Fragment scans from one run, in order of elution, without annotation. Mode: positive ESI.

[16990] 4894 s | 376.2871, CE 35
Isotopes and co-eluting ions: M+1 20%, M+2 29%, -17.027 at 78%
m/z 151.1277 <3>  189.2288 <7>  239.2925 <5>  241.0674 <12>  267.0192 <4>  307.9095 <8>  327.1665 <20>  330.3880 <11>  341.2192 <61>  359.0372 <100>

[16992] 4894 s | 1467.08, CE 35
m/z 1127.8488 <13>  1207.4807 <66>  1286.9167 <24>  1417.1616 <100>

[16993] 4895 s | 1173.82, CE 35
m/z 517.5115 <10>  547.0546 <9>  749.4680 <3>  954.1947 <26>  977.1720 <3>  980.5112 <18>  999.6698 <12>  1041.7588 <16>  1064.9685 <25>  1113.9656 <8>  1126.2478 <23>  1128.8997 <36>  1137.6675 <14>  1141.8398 <52>  1151.9437 <54>  1153.7290 <35>  1155.5767 <100>  1160.3673 <3>

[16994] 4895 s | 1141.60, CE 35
m/z 383.2216 <2>  494.4365 <3>  519.1464 <3>  521.4838 <3>  551.2393 <6>  660.5183 <5>  695.6277 <2>  829.6208 <6>  862.5503 <3>  867.3596 <2>  934.4884 <5>  946.7094 <6>  968.4304 <4>  1029.0978 <7>  1088.0143 <8>  1095.1917 <5>  1110.1003 <4>  1117.3328 <19>  1123.2490 <100>

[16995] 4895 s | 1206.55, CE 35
m/z 372.2553 <8>  529.9179 <6>  628.4834 <10>  1014.4299 <21>  1159.0433 <100>

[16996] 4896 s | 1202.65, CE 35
m/z 937.4757 <88>  1040.3555 <100>

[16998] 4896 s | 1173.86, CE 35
m/z 482.3799 <4>  661.3856 <9>  842.1761 <5>  935.3478 <5>  996.2678 <5>  1010.3181 <7>  1049.3020 <6>  1120.2323 <8>  1122.5541 <23>  1139.1359 <25>  1149.8213 <7>  1150.4780 <16>  1151.6094 <44>  1153.5902 <8>  1155.6719 <100>  1158.1072 <5>

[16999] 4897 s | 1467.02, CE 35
m/z 961.1251 <40>  1111.5752 <100>  1167.4834 <29>

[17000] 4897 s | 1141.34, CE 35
m/z 502.5387 <3>  580.7260 <3>  749.4415 <13>  836.0883 <5>  849.7310 <5>  898.2649 <3>  912.6885 <5>  946.3074 <11>  961.5911 <5>  1059.2351 <3>  1060.0356 <4>  1093.3903 <16>  1112.1669 <2>  1123.1038 <100>  1124.3718 <20>

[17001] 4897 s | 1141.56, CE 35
m/z 343.7947 <27>  472.3958 <13>  502.3738 <6>  582.3385 <5>  769.8039 <7>  974.5897 <22>  1093.7159 <41>  1114.0983 <8>  1123.1987 <100>

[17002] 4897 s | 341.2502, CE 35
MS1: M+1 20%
m/z 174.9716 <2>  247.2135 <4>  305.3575 <2>  323.3181 <100>

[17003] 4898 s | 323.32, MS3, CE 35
m/z 109.1337 <11>  114.8695 <16>  116.9952 <10>  119.0164 <12>  121.0356 <10>  149.1130 <10>  151.1301 <12>  169.0489 <23>  183.1598 <41>  197.0428 <34>  205.0121 <11>  217.3107 <10>  225.2207 <10>  227.0379 <10>  245.2113 <39>  247.1888 <82>  253.3449 <10>  259.2975 <15>  267.0806 <12>  285.2697 <12>  287.3455 <18>  305.3331 <100>

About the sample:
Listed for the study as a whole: food metagenome, blank sample
Instrument: LTQ-FT (Thermo Fisher Scientific)
Run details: food: Honey; organism: food metagenome
Project: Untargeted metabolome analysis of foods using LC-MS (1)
